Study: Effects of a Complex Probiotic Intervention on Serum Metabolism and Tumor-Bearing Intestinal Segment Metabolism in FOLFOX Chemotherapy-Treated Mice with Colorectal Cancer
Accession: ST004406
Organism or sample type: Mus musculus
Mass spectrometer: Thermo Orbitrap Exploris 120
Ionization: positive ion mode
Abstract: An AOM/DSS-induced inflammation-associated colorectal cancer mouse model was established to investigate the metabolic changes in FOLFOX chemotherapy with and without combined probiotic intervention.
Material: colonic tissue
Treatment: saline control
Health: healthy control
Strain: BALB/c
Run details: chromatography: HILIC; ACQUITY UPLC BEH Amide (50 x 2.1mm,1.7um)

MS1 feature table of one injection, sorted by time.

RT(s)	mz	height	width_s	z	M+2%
231	302.063	2.6e5	4	-	-
231	130.097	2.4e5	14	-	-
231	189.160	2.3e5	15	-	-
232	361.183	3.7e6	3	1	-
232	219.097	2.8e6	3	1	-
232	402.209	1.7e6	3	1	-
232	188.176	1.6e6	16	1	-
232	330.073	1.3e6	6	-	-
232	295.165	1.0e6	3	-	-
232	401.214	9.7e5	4	-	-
232	266.123	7.8e5	7	-	-
232	361.220	5.7e5	5	-	-
232	370.052	5.1e5	4	-	-
232	352.054	3.6e5	5	-	-
232	84.081	3.3e5	14	-	-
232	215.965	2.8e5	6	-	-
232	107.967	2.5e5	5	-	-
232	235.128	2.4e5	9	-	-
232	241.080	2.3e5	5	-	-
232	589.142	2.3e5	3	-	-
233	348.070	3.7e6	5	1	-
233	146.165	1.3e6	6	-	-
233	72.081	1.2e6	8	-	-
233	276.156	1.2e6	3	-	-
233	89.107	1.1e6	8	-	-
233	90.055	1.0e6	51	-	-
233	270.145	8.3e5	10	1	-
233	278.077	8.1e5	5	-	-
233	147.113	6.0e5	8	-	-
233	417.245	5.6e5	5	-	-
233	104.071	5.5e5	49	-	-
233	129.102	5.4e5	7	-	-
233	181.028	5.2e5	46	-	-
233	294.051	4.7e5	4	-	-
233	321.672	3.2e5	8	2	-
233	392.034	2.9e5	3	-	-
233	172.071	2.5e5	3	-	-
233	111.092	2.4e5	49	-	-
233	213.027	2.2e6	3	-	-
233	272.172	2.0e6	3	-	-
233	222.014	1.9e6	3	-	-
233	91.050	1.7e6	17	-	-
233	243.995	1.3e6	3	-	-
233	132.102	1.3e6	49	-	-
233	296.087	3.9e5	5	-	-
233	272.161	3.9e5	5	-	-
233	129.066	3.9e5	25	-	-
233	126.102	2.9e5	47	-	-
233	496.324	2.3e5	3	-	-
234	332.052	1.3e6	3	-	-
234	227.043	5.3e5	3	-	-
234	227.102	2.8e5	3	-	-
235	298.009	3.4e6	5	1	7
235	304.017	2.9e6	5	1	-
235	235.092	2.2e6	4	1	-
235	285.119	2.1e6	7	-	-
235	563.063	1.7e6	3	1	-
235	316.150	1.5e6	3	1	-
235	319.991	1.1e6	6	-	-
235	293.044	1.1e6	3	-	-
235	269.150	8.2e5	3	-	-
235	822.108	6.5e5	2	-	-
235	377.215	4.3e5	5	-	-
235	98.984	4.0e5	4	-	-
235	585.046	3.6e5	3	-	-
235	325.999	3.6e5	6	-	-
235	70.065	3.0e5	21	-	-
235	352.083	2.8e5	3	-	-
235	334.072	2.8e5	3	-	-
235	567.137	2.7e5	3	-	-
235	341.973	2.3e5	5	-	-
235	242.042	2.9e6	4	1	-
235	106.050	2.6e6	5	-	-
235	243.109	2.3e6	3	-	-
235	217.082	1.9e6	3	-	-
235	173.021	1.6e6	4	-	-
235	778.144	1.4e6	3	-	-
235	800.127	1.3e6	3	-	-
235	389.178	1.1e6	3	-	-
235	557.055	6.8e5	3	-	-
235	598.306	5.9e5	7	2	-
235	579.036	5.8e5	3	-	-
235	218.077	4.6e5	3	-	-
235	259.093	4.5e5	3	-	-
235	334.173	4.0e5	3	-	-
235	474.267	3.9e5	3	-	-
235	249.107	3.4e5	4	-	-
236	241.129	3.8e6	4	1	-
236	249.119	1.7e6	4	-	-
236	272.124	7.5e5	3	-	-
236	231.108	6.4e5	5	-	-
236	342.166	5.9e5	3	-	-
236	487.073	5.7e5	3	-	-
236	582.148	3.6e5	3	-	-
236	381.213	3.5e5	7	-	-
236	221.077	3.3e5	3	-	-
236	290.208	2.9e5	4	-	-
236	244.140	2.6e5	6	-	-
236	360.162	2.6e5	3	-	-
236	530.305	2.5e5	3	-	-
